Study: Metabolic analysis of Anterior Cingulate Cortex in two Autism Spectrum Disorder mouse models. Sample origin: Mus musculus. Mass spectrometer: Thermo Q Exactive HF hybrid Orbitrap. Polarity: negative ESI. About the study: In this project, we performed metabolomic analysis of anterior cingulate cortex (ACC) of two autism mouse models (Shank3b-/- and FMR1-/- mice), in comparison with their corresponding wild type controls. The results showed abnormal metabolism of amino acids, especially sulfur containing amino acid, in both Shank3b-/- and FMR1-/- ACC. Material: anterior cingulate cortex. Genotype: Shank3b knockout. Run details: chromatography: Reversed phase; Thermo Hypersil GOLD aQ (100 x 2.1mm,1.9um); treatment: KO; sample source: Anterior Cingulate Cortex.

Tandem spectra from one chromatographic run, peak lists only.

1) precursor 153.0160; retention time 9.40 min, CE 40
mz = np.array([67.086, 111.112, 133.010, 153.017])
intensity = np.array([60, 68, 999, 120])

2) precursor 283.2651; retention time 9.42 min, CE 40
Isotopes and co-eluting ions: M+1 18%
mz = np.array([283.188, 283.265])
intensity = np.array([11, 999])

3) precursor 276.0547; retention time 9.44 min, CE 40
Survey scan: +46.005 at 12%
mz = np.array([130.017, 131.014, 206.112, 265.272])
intensity = np.array([786, 999, 497, 519])

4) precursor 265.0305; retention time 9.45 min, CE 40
mz = np.array([57.962, 131.014, 133.010, 142.925, 265.032])
intensity = np.array([182, 304, 999, 754, 243])

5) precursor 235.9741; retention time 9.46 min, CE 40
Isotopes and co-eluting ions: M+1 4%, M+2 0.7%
mz = np.array([59.014, 191.985, 208.951, 235.974])
intensity = np.array([999, 74, 29, 45])

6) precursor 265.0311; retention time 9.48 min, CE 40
mz = np.array([54.949, 133.010, 142.926, 149.065])
intensity = np.array([198, 999, 784, 167])

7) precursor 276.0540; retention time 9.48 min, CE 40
mz = np.array([51.991, 130.018, 131.014, 145.030])
intensity = np.array([330, 490, 999, 477])

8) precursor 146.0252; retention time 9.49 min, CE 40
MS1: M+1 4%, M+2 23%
mz = np.array([89.345, 146.025])
intensity = np.array([98, 999])

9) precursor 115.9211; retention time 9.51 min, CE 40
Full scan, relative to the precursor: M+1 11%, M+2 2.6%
mz = np.array([99.926, 100.926, 115.921])
intensity = np.array([401, 12, 999])

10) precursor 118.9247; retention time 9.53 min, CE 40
mz = np.array([58.898, 99.926, 101.924, 118.925])
intensity = np.array([7, 18, 67, 999])

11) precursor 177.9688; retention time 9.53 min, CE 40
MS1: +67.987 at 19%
mz = np.array([52.604, 54.559, 59.014, 62.824, 71.252, 75.438, 91.931, 135.980])
intensity = np.array([30, 33, 999, 33, 30, 32, 64, 34])

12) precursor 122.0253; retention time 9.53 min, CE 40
mz = np.array([66.035, 94.030, 98.020, 122.025])
intensity = np.array([500, 999, 87, 885])

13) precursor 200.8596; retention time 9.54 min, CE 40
mz = np.array([59.014, 99.926, 100.926, 200.860])
intensity = np.array([94, 999, 30, 701])

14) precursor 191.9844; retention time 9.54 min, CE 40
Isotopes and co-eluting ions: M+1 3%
mz = np.array([59.014, 73.296, 94.716, 107.927, 129.451, 148.399])
intensity = np.array([999, 25, 24, 51, 23, 27])

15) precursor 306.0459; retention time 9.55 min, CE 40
mz = np.array([73.072, 90.115, 175.021, 181.188, 306.046])
intensity = np.array([896, 730, 999, 873, 858])

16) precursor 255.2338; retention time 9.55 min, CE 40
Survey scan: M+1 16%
mz = np.array([255.146, 255.173, 255.234, 255.300, 255.310])
intensity = np.array([7, 9, 999, 7, 8])

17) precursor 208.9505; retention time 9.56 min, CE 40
mz = np.array([59.014, 80.061, 107.927, 178.912, 208.951])
intensity = np.array([497, 163, 209, 999, 556])

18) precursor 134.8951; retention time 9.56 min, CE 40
mz = np.array([58.992, 91.029, 99.926, 134.895])
intensity = np.array([6, 8, 65, 999])

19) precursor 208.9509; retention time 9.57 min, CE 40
mz = np.array([59.014, 73.094, 82.993, 178.912, 208.951])
intensity = np.array([265, 154, 124, 999, 237])

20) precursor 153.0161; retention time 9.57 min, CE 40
mz = np.array([52.155, 57.896, 82.428, 84.161, 84.338, 85.124, 100.336, 108.597, 133.010, 153.016])
intensity = np.array([59, 63, 52, 50, 53, 51, 51, 53, 999, 167])

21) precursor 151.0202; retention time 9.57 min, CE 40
mz = np.array([97.915, 107.854, 131.014, 132.014, 136.017])
intensity = np.array([126, 113, 999, 529, 450])

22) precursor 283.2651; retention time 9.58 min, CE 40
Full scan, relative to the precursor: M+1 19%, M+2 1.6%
mz = np.array([70.815, 283.265])
intensity = np.array([11, 999])

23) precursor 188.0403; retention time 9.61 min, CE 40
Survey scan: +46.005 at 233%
mz = np.array([74.924, 99.926, 115.921, 130.946, 143.934])
intensity = np.array([237, 522, 477, 243, 999])

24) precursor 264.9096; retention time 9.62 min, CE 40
mz = np.array([59.019, 131.014, 133.010, 142.926, 163.112, 164.891, 221.027, 249.806, 264.909])
intensity = np.array([148, 248, 810, 914, 166, 172, 208, 179, 999])

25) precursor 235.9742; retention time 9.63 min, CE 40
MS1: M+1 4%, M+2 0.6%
mz = np.array([59.014, 191.985, 208.951, 235.974])
intensity = np.array([999, 84, 27, 48])

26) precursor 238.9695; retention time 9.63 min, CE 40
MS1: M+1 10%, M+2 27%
mz = np.array([59.014, 91.948, 114.122, 116.929, 135.874, 176.896, 194.907, 211.946, 220.902])
intensity = np.array([999, 25, 33, 330, 26, 28, 153, 43, 44])

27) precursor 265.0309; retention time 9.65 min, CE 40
mz = np.array([92.004, 133.010, 142.925, 162.152, 220.904, 265.031])
intensity = np.array([131, 999, 826, 169, 215, 304])

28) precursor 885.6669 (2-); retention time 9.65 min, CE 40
mz = np.array([123.057, 124.041, 127.052, 128.036, 140.084, 141.068, 153.067, 167.047, 167.083, 170.094, 180.079, 180.115, 181.063, 184.073, 184.109, 194.094, 198.090, 237.135, 241.168, 255.147, 877.874, 912.477])
intensity = np.array([233, 193, 512, 999, 123, 213, 164, 133, 149, 121, 305, 122, 185, 170, 203, 155, 213, 276, 155, 190, 117, 127])

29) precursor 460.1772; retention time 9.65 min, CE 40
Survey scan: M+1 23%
mz = np.array([60.941, 73.081, 73.897, 106.028, 125.163, 143.047, 143.060, 306.074])
intensity = np.array([364, 427, 393, 432, 399, 999, 376, 698])

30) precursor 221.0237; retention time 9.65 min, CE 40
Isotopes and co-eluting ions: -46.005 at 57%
mz = np.array([59.014, 59.090, 87.007, 89.003, 142.925, 161.095, 177.968, 221.024])
intensity = np.array([65, 41, 47, 131, 93, 48, 47, 999])

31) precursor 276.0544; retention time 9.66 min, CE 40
mz = np.array([78.060, 115.095, 127.079, 130.018, 131.014, 144.033, 226.174, 258.042, 276.054])
intensity = np.array([329, 337, 310, 956, 999, 390, 341, 356, 591])

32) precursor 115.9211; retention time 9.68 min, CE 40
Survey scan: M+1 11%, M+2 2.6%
mz = np.array([99.926, 100.926, 115.921])
intensity = np.array([390, 10, 999])

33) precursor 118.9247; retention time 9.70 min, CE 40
mz = np.array([80.974, 99.926, 101.924, 101.931, 118.925])
intensity = np.array([7, 18, 65, 15, 999])

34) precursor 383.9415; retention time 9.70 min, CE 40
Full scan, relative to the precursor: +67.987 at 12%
mz = np.array([59.014, 80.973, 235.973, 260.851, 302.298])
intensity = np.array([999, 228, 440, 228, 440])

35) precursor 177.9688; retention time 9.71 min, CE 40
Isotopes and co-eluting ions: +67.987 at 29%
mz = np.array([52.050, 53.062, 59.014, 91.921])
intensity = np.array([35, 34, 999, 38])

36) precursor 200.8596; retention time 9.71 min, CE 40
mz = np.array([59.014, 99.926, 100.926, 200.860])
intensity = np.array([88, 999, 36, 705])

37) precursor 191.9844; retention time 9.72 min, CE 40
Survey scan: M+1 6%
mz = np.array([59.014, 101.068, 107.927, 116.030, 151.934, 176.958, 186.965])
intensity = np.array([999, 26, 63, 28, 21, 25, 23])

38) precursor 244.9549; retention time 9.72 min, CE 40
mz = np.array([55.560, 60.502, 134.341, 142.925, 143.926, 244.955])
intensity = np.array([27, 27, 34, 999, 89, 488])

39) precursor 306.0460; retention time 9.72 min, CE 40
mz = np.array([62.080, 121.949, 149.147, 174.025, 175.021, 253.103])
intensity = np.array([499, 521, 411, 999, 996, 471])

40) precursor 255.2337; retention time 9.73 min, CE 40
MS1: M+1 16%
mz = np.array([156.116, 255.234])
intensity = np.array([5, 999])

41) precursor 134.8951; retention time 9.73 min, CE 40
mz = np.array([99.926, 117.919, 129.922, 134.895])
intensity = np.array([63, 10, 6, 999])

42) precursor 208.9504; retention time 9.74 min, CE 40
mz = np.array([59.014, 66.984, 75.982, 107.927, 174.925, 178.911, 189.080, 208.952])
intensity = np.array([264, 101, 101, 150, 123, 999, 113, 272])

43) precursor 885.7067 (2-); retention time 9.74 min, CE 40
mz = np.array([123.057, 127.052, 128.036, 141.068, 170.094, 180.079, 181.098, 184.110, 198.090, 790.022, 861.457, 864.098, 868.742, 876.969, 914.685, 918.288, 924.374, 954.114, 955.157, 960.365, 989.243, 1004.314])
intensity = np.array([169, 425, 999, 205, 155, 350, 161, 206, 277, 169, 161, 231, 186, 181, 155, 221, 164, 206, 153, 167, 201, 292])

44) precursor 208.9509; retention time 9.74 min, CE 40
mz = np.array([59.014, 107.927, 176.183, 178.911, 208.951])
intensity = np.array([290, 123, 135, 999, 429])

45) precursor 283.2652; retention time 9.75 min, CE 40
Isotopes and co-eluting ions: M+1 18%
mz = np.array([283.166, 283.265, 283.342])
intensity = np.array([8, 999, 13])

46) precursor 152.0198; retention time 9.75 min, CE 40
mz = np.array([51.614, 52.658, 72.680, 102.235, 132.013, 133.009, 152.020])
intensity = np.array([66, 76, 58, 91, 999, 362, 140])

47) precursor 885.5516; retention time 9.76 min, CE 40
mz = np.array([109.928, 128.036, 147.061, 385.231, 691.260])
intensity = np.array([712, 999, 852, 824, 758])

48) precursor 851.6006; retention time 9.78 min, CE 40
mz = np.array([80.973, 128.036, 167.086, 171.000])
intensity = np.array([824, 999, 723, 699])

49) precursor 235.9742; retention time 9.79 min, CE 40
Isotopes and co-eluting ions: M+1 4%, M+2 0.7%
mz = np.array([59.014, 191.985, 208.951, 235.974])
intensity = np.array([999, 76, 28, 45])

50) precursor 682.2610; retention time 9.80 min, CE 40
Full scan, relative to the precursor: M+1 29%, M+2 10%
mz = np.array([74.038, 179.892, 296.918, 499.691, 597.244])
intensity = np.array([726, 794, 830, 839, 999])

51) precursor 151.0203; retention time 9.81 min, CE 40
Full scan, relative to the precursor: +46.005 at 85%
mz = np.array([118.900, 125.915, 131.014, 132.013, 136.017])
intensity = np.array([94, 83, 999, 415, 487])

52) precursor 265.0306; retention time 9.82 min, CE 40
mz = np.array([133.010, 142.926, 172.982, 220.903, 221.025, 265.032])
intensity = np.array([999, 480, 150, 145, 205, 157])

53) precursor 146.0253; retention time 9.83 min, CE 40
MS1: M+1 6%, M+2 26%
mz = np.array([50.828, 55.961, 76.425, 94.504, 110.624, 118.480, 132.086, 146.025])
intensity = np.array([65, 57, 61, 71, 60, 65, 65, 999])

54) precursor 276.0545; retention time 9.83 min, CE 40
mz = np.array([69.967, 130.018, 131.014, 145.030, 216.855, 232.048, 268.223])
intensity = np.array([353, 608, 999, 717, 389, 625, 362])

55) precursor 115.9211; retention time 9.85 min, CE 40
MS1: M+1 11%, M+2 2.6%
mz = np.array([99.926, 100.926, 115.921])
intensity = np.array([394, 13, 999])

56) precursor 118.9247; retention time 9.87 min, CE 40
mz = np.array([58.031, 99.926, 101.924, 101.931, 118.925])
intensity = np.array([6, 22, 59, 9, 999])

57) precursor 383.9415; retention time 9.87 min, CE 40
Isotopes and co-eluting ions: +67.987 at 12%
mz = np.array([59.014, 67.028, 175.968, 207.980, 235.974, 302.285])
intensity = np.array([999, 170, 210, 265, 377, 217])

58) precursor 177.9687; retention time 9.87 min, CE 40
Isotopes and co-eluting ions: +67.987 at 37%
mz = np.array([59.014, 65.809, 90.924])
intensity = np.array([999, 33, 48])

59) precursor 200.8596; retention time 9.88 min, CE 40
mz = np.array([59.014, 99.926, 100.926, 200.860])
intensity = np.array([79, 999, 37, 683])

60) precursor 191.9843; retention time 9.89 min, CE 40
mz = np.array([54.390, 59.014, 59.733, 70.206, 90.180, 101.144, 107.239, 107.927, 139.165, 142.699, 155.571, 167.581])
intensity = np.array([24, 999, 22, 25, 27, 27, 28, 48, 27, 32, 26, 25])

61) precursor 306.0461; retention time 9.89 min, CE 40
mz = np.array([172.972, 174.025, 175.021, 257.888, 288.036])
intensity = np.array([516, 999, 738, 404, 642])

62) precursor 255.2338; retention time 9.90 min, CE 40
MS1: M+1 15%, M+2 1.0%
mz = np.array([255.155, 255.234, 255.297])
intensity = np.array([10, 999, 13])

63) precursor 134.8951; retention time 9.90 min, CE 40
mz = np.array([99.926, 105.102, 117.919, 134.895])
intensity = np.array([69, 5, 6, 999])
